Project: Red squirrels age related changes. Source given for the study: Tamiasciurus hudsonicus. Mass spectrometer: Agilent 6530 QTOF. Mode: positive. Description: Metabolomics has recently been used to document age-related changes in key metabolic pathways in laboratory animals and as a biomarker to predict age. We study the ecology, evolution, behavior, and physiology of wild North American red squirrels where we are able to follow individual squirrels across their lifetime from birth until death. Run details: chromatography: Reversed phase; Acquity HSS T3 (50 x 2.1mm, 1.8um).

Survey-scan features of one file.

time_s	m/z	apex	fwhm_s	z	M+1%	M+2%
1342	580.295	5.7e3	6	1	48	24
1342	293.160	4.2e3	4	-	-	-
1342	434.772	6.7e3	3	-	-	-
1342	982.667	6.2e3	4	1	59	-
1342	586.305	3.9e3	5	-	-	-
1343	341.266	2.1e4	3	1	19	-
1343	285.222	1.5e4	3	1	22	-
1343	505.341	1.2e4	3	-	-	-
1343	351.252	7.7e3	4	-	-	-
1343	984.683	6.3e3	4	1	48	27
1343	336.322	5.7e3	4	-	-	-
1343	594.373	5.7e3	2	1	47	-
1343	576.283	4.3e3	3	-	-	-
1343	267.212	3.8e3	3	-	-	-
1343	178.103	3.1e3	3	-	-	-
1343	84.960	2.3e4	5	-	-	-
1343	99.969	1.0e4	21	-	-	-
1343	141.959	9.6e3	5	-	-	-
1343	321.243	8.1e3	5	1	22	-
1343	593.343	8.1e3	3	-	-	-
1343	376.319	6.2e3	3	-	-	-
1343	389.268	5.9e3	3	1	35	-
1343	335.255	5.3e3	3	-	-	-
1343	513.359	4.2e3	4	-	-	-
1343	503.331	4.0e3	2	-	-	-
1343	299.258	4.0e3	4	-	-	-
1343	142.990	4.0e3	6	-	-	-
1343	575.391	3.6e3	2	-	-	-
1343	363.311	3.6e3	3	-	-	-
1343	433.298	3.3e3	4	-	-	-
1344	487.341	1.7e4	3	1	37	-
1344	489.354	1.3e4	3	1	37	-
1344	506.360	1.2e4	2	-	-	-
1344	507.364	1.0e4	2	-	-	-
1344	359.255	1.0e4	4	-	-	-
1344	465.355	6.3e3	3	-	-	-
1344	531.365	5.6e3	2	-	-	-
1344	309.237	5.2e3	3	-	-	-
1344	449.356	5.0e3	5	-	-	-
1344	413.268	5.0e3	4	-	-	-
1344	374.303	4.4e3	2	-	-	-
1344	116.986	4.3e3	5	-	-	-
1344	305.244	4.2e3	4	-	-	-
1344	559.392	4.2e3	4	-	-	-
1344	304.655	4.0e3	3	-	-	-
1344	573.373	3.8e3	3	-	-	-
1344	879.741	3.5e3	3	1	71	-
1344	447.337	3.1e3	4	-	-	-
1344	311.254	3.1e3	4	-	-	-
1344	528.323	2.1e4	3	2	34	-
1344	349.215	1.8e4	2	1	24	-
1344	529.336	8.6e3	3	-	-	-
1344	319.263	5.8e3	4	1	29	-
1344	383.258	5.2e3	3	-	-	-
1344	449.360	5.0e3	3	-	-	-
1344	343.263	3.1e3	4	-	-	-
1345	327.234	8.3e3	3	-	-	-
1345	572.369	5.7e3	4	-	-	-
1345	537.311	4.1e3	7	2	58	-
1345	473.346	2.0e4	3	1	33	-
1345	788.992	3.8e3	4	2	112	-
1346	517.372	1.8e4	4	-	-	-
1346	805.008	1.3e4	4	2	86	-
1346	810.987	1.1e4	3	2	91	-
1346	549.317	1.0e4	2	2	52	-
1346	288.642	9.7e3	6	2	33	-
1346	548.817	4.6e3	4	-	-	-
1346	625.456	3.9e3	3	-	-	-
1346	561.395	1.7e4	4	-	-	-
1346	290.641	1.3e4	5	1	19	-
1346	562.390	6.3e3	4	-	-	-
1346	809.988	5.1e3	4	2	77	-
1347	605.424	1.4e4	3	1	45	14
1347	288.141	4.5e3	4	-	-	-
1347	780.981	3.6e3	5	1	48	-
1347	502.293	2.0e4	2	-	-	-
1347	649.449	1.2e4	3	1	35	12
1347	693.476	9.8e3	3	1	35	-
1347	560.313	7.2e3	6	-	-	-
1347	606.310	6.8e3	6	1	51	-
1347	520.812	5.6e3	3	-	-	-
1347	259.634	5.0e3	2	-	-	-
1347	612.327	4.2e3	7	-	-	-
1347	381.241	3.1e3	5	-	-	-
1348	354.410	2.1e4	3	1	26	-
1348	737.502	6.3e3	3	1	51	-
1348	781.516	6.0e3	3	1	41	-
1348	617.278	4.0e3	6	1	58	-
1348	341.250	3.2e3	3	-	-	-
1348	825.542	3.2e3	5	-	-	-
1348	548.366	8.1e3	3	-	-	-
1348	446.287	3.9e3	2	2	59	-
1348	535.831	3.5e3	4	-	-	-
1348	424.277	3.5e3	2	-	-	-
1349	570.345	4.1e3	5	-	-	-
1349	602.296	4.1e3	6	1	47	-
1349	416.772	3.1e3	3	-	-	-
1349	520.327	1.2e4	5	2	39	-
1349	449.348	3.6e3	7	1	43	-
1350	259.649	1.9e4	3	2	25	-
1350	321.241	5.5e3	4	-	-	-
1350	281.245	5.2e3	7	-	-	-
1350	479.356	4.9e3	3	-	-	-
1350	317.215	4.9e3	3	-	-	-
1350	986.694	3.6e3	4	1	72	-
1350	308.191	2.1e4	3	-	-	-
1350	267.165	1.7e4	3	-	-	-
1350	487.344	1.6e4	3	-	-	-
1350	326.165	1.2e4	3	-	-	-
1350	495.370	8.1e3	3	-	-	-
1350	473.332	8.1e3	6	1	34	-
1350	365.192	6.1e3	3	-	-	-
1350	328.160	5.7e3	3	-	-	-
1350	324.163	5.3e3	3	-	-	-
1350	373.754	5.1e3	3	-	-	-
1350	154.599	4.7e3	3	-	-	-
1350	313.171	4.2e3	3	-	-	-
1350	577.401	4.0e3	5	-	-	-
1350	517.364	3.9e3	3	-	-	-
1350	451.369	3.7e3	3	-	-	-
1350	268.161	3.5e3	3	-	-	-
1351	460.285	1.9e4	3	-	-	-
1351	561.411	1.6e4	3	1	40	-
1351	465.356	1.2e4	4	-	-	-
1351	353.229	8.0e3	3	-	-	-
1351	514.348	5.8e3	3	-	-	-
1351	305.663	5.2e3	3	-	-	-
1351	425.276	4.0e3	4	1	45	-
1351	989.691	3.2e3	3	1	93	-
1351	274.655	1.7e4	3	2	36	-
1351	401.268	1.3e4	3	1	28	-
1351	530.331	9.6e3	3	-	-	-
1351	197.120	6.4e3	2	-	-	-
1351	461.316	6.4e3	3	-	-	-
1351	238.627	4.8e3	3	-	-	-
1352	512.462	1.3e4	3	1	37	-
1352	372.311	7.3e3	3	-	-	-
1352	263.236	5.6e3	3	-	-	-
1352	582.546	3.4e3	4	1	55	-
1352	256.262	4.4e3	3	-	-	-
1353	415.283	2.1e4	8	1	31	-
1353	341.180	9.2e3	3	1	20	-
1353	393.300	8.0e3	9	-	-	-
1353	538.481	8.0e3	4	-	-	-
1353	359.152	7.7e3	4	-	-	-
1353	654.339	7.4e3	3	-	-	-
1353	413.273	4.8e3	7	-	-	-
1353	413.767	3.9e3	3	-	-	-
1353	347.197	3.6e3	3	-	-	-
1353	690.432	3.1e3	6	-	-	-
1353	260.658	1.4e4	4	-	-	-
1353	400.281	7.5e3	2	-	-	-
1353	608.560	6.2e3	4	1	50	-
1353	710.401	5.3e3	3	-	-	-
1353	411.770	4.0e3	3	-	-	-
1353	451.362	3.4e3	5	-	-	-
1354	399.769	1.6e4	3	-	-	-
1354	440.316	1.6e4	3	-	-	-
1354	595.402	1.2e4	3	1	46	19
1354	159.093	9.5e3	4	2	22	-
1354	323.201	9.0e3	4	-	-	-
1354	333.152	8.3e3	4	1	27	-
1354	613.377	8.2e3	2	1	41	-
1354	520.340	6.0e3	3	-	-	-
1354	301.209	5.9e3	3	-	-	-
1354	293.663	5.2e3	3	-	-	-
1354	269.644	4.7e3	4	-	-	-
1354	261.218	3.8e3	3	-	-	-
1354	970.706	3.6e3	3	-	-	-
1354	461.325	2.3e4	4	-	-	-
1354	351.254	1.5e4	4	-	-	-
1354	462.321	9.2e3	4	-	-	-
1354	555.367	7.4e3	7	-	-	-
1354	223.168	6.4e3	5	-	-	-
1354	479.351	5.0e3	3	-	-	-
1354	435.310	4.7e3	3	-	-	-
1354	301.143	4.4e3	12	-	-	-
1354	688.423	4.2e3	5	-	-	-
1354	333.239	4.2e3	3	-	-	-
1354	283.262	4.0e3	9	-	-	-
1354	576.405	3.8e3	4	-	-	-
1354	666.434	3.2e3	4	1	54	-
1355	491.369	1.7e4	12	-	-	-
1355	353.263	1.3e4	2	-	-	-
1355	557.381	1.2e4	9	-	-	-
1355	467.370	1.1e4	7	1	37	-
1355	305.245	9.2e3	10	1	21	-
1355	577.400	5.2e3	4	-	-	-
1355	668.399	3.6e3	4	-	-	-
1355	647.442	3.1e3	12	-	-	-
1355	528.344	1.6e4	5	1	55	-
1355	140.995	9.4e3	21	-	-	-
1355	311.255	9.2e3	5	-	-	-
1355	634.575	7.6e3	3	1	47	-
1355	361.272	4.2e3	5	-	-	-
1355	405.274	3.5e3	2	-	-	-
1355	279.160	3.4e3	3	-	-	-
1355	174.957	3.4e3	15	-	-	-
1356	691.315	2.4e4	3	1	38	-
1356	420.773	8.3e3	3	-	-	-
1356	938.644	7.1e3	3	1	71	-
1356	289.650	3.3e3	3	-	-	-
1357	408.774	1.8e4	3	2	54	-
1357	441.302	1.0e4	3	1	32	-
1357	331.225	9.4e3	3	1	25	-
1357	543.843	8.3e3	3	-	-	-
1357	614.345	6.3e3	6	-	-	-
1357	359.256	5.9e3	4	-	-	-
1357	964.660	5.5e3	3	1	52	39
1357	816.539	4.3e3	4	1	55	-
1357	419.314	4.2e3	7	-	-	-
1357	998.700	3.3e3	5	-	-	-
1357	399.309	2.1e4	3	-	-	-
1357	311.154	1.7e4	3	-	-	-
1357	337.276	1.6e4	4	-	-	-
1357	558.364	1.0e4	3	-	-	-
1357	255.231	1.0e4	4	-	-	-
1357	650.439	1.0e4	4	1	38	25
1357	335.251	8.5e3	3	1	35	-
1357	537.397	8.2e3	6	1	41	-
1357	417.299	8.2e3	7	1	29	-
1357	313.149	7.2e3	3	-	-	-
1357	385.273	6.3e3	5	-	-	-
1357	604.318	6.1e3	4	-	-	-
1357	299.195	6.1e3	4	-	-	-
1357	660.590	5.9e3	4	-	-	-
1357	521.382	4.9e3	8	-	-	-
1357	297.277	4.5e3	3	-	-	-
1357	309.152	4.4e3	4	-	-	-
1357	651.442	4.2e3	7	-	-	-
1357	822.551	3.1e3	3	-	-	-
1358	354.175	2.2e4	3	1	24	17
1358	610.577	1.8e4	4	1	36	-
1358	334.206	1.5e4	3	-	-	-
1358	704.448	1.3e4	3	-	-	-
1358	475.342	1.3e4	7	1	33	-
1358	494.365	1.0e4	5	1	41	-
1358	350.177	8.3e3	4	-	-	-
1358	336.176	8.1e3	3	-	-	-
1358	339.186	6.2e3	4	-	-	-
1358	309.238	5.8e3	4	-	-	-
1358	672.421	5.3e3	4	1	56	-
1358	340.177	4.3e3	3	-	-	-
1358	473.342	3.9e3	3	-	-	-
1358	449.344	3.8e3	4	-	-	-
1358	357.158	3.3e3	3	-	-	-
1358	516.366	1.2e4	4	-	-	-
1358	707.489	7.6e3	4	1	51	23
1358	705.460	4.9e3	5	-	-	-
1358	682.414	4.5e3	3	-	-	-
1359	575.412	2.2e4	4	1	34	26
1359	619.441	1.6e4	3	1	41	-
1359	663.465	1.3e4	3	-	-	-
1359	435.294	1.3e4	3	-	-	-
1359	517.382	1.1e4	5	-	-	-
1359	321.242	8.1e3	3	-	-	-
1359	413.308	7.7e3	3	-	-	-
1359	751.516	6.8e3	3	1	44	-
1359	369.350	5.5e3	13	-	-	-
1359	795.543	4.9e3	3	-	-	-
1359	614.473	4.8e3	3	-	-	-
1359	539.381	4.6e3	5	-	-	-
1359	615.458	3.9e3	4	-	-	-
1359	660.411	3.5e3	5	-	-	-
1359	304.261	3.4e3	2	-	-	-
1359	839.569	3.4e3	5	1	65	-
1359	579.405	3.1e3	8	-	-	-
1359	559.395	2.2e4	7	1	37	-
1359	331.283	1.7e4	3	-	-	-
1359	540.499	1.6e4	3	1	44	12
1359	273.666	1.5e4	3	2	36	-
1359	313.273	1.2e4	3	1	22	-
1359	185.118	9.5e3	3	-	-	-
1359	633.469	8.4e3	4	-	-	-
1359	463.340	8.4e3	5	-	-	-
1359	485.330	8.1e3	6	-	-	-
1359	466.334	7.6e3	4	-	-	-
1359	671.574	7.5e3	4	1	58	-
1359	641.437	6.2e3	3	-	-	-
1359	664.459	5.9e3	3	-	-	-
1359	501.366	5.8e3	4	-	-	-
1359	453.332	5.4e3	2	-	-	-
1359	492.371	5.4e3	12	-	-	-
1359	473.351	5.4e3	3	-	-	-
1359	631.451	5.3e3	4	-	-	-
1359	282.277	4.9e3	2	-	-	-
1359	477.355	4.4e3	8	-	-	-
1359	638.409	4.2e3	4	-	-	-
1359	522.598	4.1e3	3	-	-	-
1359	635.478	4.1e3	3	-	-	-
1359	877.724	4.0e3	3	-	-	-
1359	462.331	3.9e3	4	-	-	-
1359	613.439	3.8e3	2	-	-	-
1359	281.247	3.8e3	2	-	-	-
1359	205.634	3.5e3	2	-	-	-
1359	431.309	3.3e3	3	-	-	-
1359	658.505	3.1e3	4	-	-	-
1360	145.954	1.2e4	21	-	-	-
1360	168.982	1.0e4	10	1	18	-
1360	379.283	9.0e3	2	-	-	-
1360	349.275	6.4e3	3	-	-	-
1360	287.236	4.5e3	3	-	-	-
1360	101.965	3.9e3	21	-	-	-
1360	624.588	3.1e3	3	1	47	-
1360	718.435	3.1e3	4	-	-	-
1360	662.608	2.3e4	3	1	50	15
1360	703.477	1.1e4	2	-	-	-
1360	446.802	8.4e3	3	-	-	-
1360	409.284	4.3e3	3	-	-	-
1361	289.649	7.0e3	4	-	-	-
1361	535.848	3.1e3	8	1	48	-
1361	290.649	2.2e4	4	2	28	-
1361	311.162	1.7e4	4	-	-	-
1361	808.032	1.4e4	4	2	95	-
1361	291.648	9.0e3	5	2	36	-
1361	312.160	7.1e3	4	2	34	-
1361	626.298	5.1e3	4	-	-	-
1362	814.012	1.4e4	4	2	84	-
1362	551.333	8.7e3	3	2	46	-
1362	813.010	4.8e3	4	2	87	-
1363	311.665	5.0e3	4	-	-	-
1363	522.823	3.8e3	4	-	-	-
1363	783.997	3.7e3	3	2	87	-
1363	504.308	1.4e4	3	-	-	-
1363	619.295	9.5e3	7	1	47	-
1363	809.550	3.8e3	4	-	-	-
1363	622.407	3.7e3	4	-	-	-
1364	433.782	2.1e4	3	2	56	-
1364	638.608	1.6e4	3	1	39	13
1364	445.783	1.2e4	2	-	-	-
1364	385.167	8.5e3	3	-	-	-
1364	399.325	4.2e3	5	-	-	-
1364	664.625	1.9e4	3	1	54	16
1364	343.195	1.9e4	3	-	-	-
1364	421.783	1.0e4	3	-	-	-
1364	367.197	6.4e3	3	-	-	-
1364	327.230	5.4e3	3	-	-	-
1364	352.235	4.7e3	3	-	-	-
1364	359.167	4.6e3	2	-	-	-
1365	623.433	1.3e4	3	1	43	-
1365	335.254	1.2e4	3	-	-	-
1365	287.237	1.0e4	3	-	-	-
1365	604.316	9.0e3	3	-	-	-
1365	459.807	7.2e3	3	2	68	-
1365	647.442	6.9e3	3	-	-	-
1365	872.572	6.3e3	3	1	54	42
1365	413.324	6.3e3	4	-	-	-
1365	409.330	4.3e3	4	-	-	-
1365	354.164	4.2e3	2	-	-	-
1365	717.462	4.1e3	2	-	-	-
1365	866.553	4.0e3	3	1	59	-
1365	606.311	3.7e3	4	-	-	-
1365	221.154	3.7e3	3	-	-	-
1365	400.171	3.4e3	2	-	-	-
1365	534.390	2.3e4	2	-	-	-
1365	531.367	2.2e4	2	1	41	-
1365	530.368	1.6e4	3	-	-	-
1365	339.288	1.6e4	3	-	-	-
1365	691.316	1.5e4	3	1	42	-
1365	385.275	1.2e4	2	-	-	-
1365	363.295	1.1e4	2	-	-	-
1365	374.326	9.0e3	3	1	34	-
1365	675.484	8.5e3	2	-	-	-
1365	693.459	7.0e3	2	-	-	-
1365	830.551	6.7e3	3	1	49	-
1365	453.341	6.4e3	3	-	-	-
1365	313.273	4.6e3	3	-	-	-
1365	718.460	4.5e3	4	-	-	-
1365	695.457	4.5e3	2	-	-	-
1365	884.540	4.1e3	3	1	59	-
1365	721.501	3.8e3	4	-	-	-
1365	269.227	3.4e3	3	-	-	-
1365	860.538	3.3e3	4	-	-	-
1365	765.528	3.1e3	4	-	-	-
1366	443.315	2.0e4	2	1	32	-
1366	461.346	1.6e4	2	-	-	-
1366	263.237	1.1e4	2	-	-	-
1366	629.440	1.0e4	2	-	-	-
1366	475.345	8.6e3	3	1	37	-
1366	485.332	8.2e3	3	-	-	-
1366	449.356	7.6e3	2	-	-	-
1366	279.231	7.5e3	3	-	-	-
1366	828.537	6.1e3	3	-	-	-
1366	852.538	6.0e3	2	1	80	-
1366	677.474	5.9e3	4	-	-	-
1366	431.326	5.6e3	3	-	-	-
1366	842.552	5.2e3	3	-	-	-
1366	686.438	4.8e3	3	-	-	-
1366	870.549	4.7e3	3	-	-	-
1366	637.470	4.3e3	2	-	-	-
1366	681.494	4.2e3	3	-	-	-
1366	730.455	3.7e3	3	-	-	-
1366	850.539	3.6e3	2	-	-	-
1366	173.961	3.6e3	4	-	-	-
1366	832.561	3.5e3	3	-	-	-
1366	651.444	3.5e3	2	-	-	-
1366	849.574	3.4e3	2	-	-	-
1366	886.551	3.4e3	3	-	-	-
1366	706.474	3.1e3	3	-	-	-
1367	477.463	2.3e4	3	1	32	-
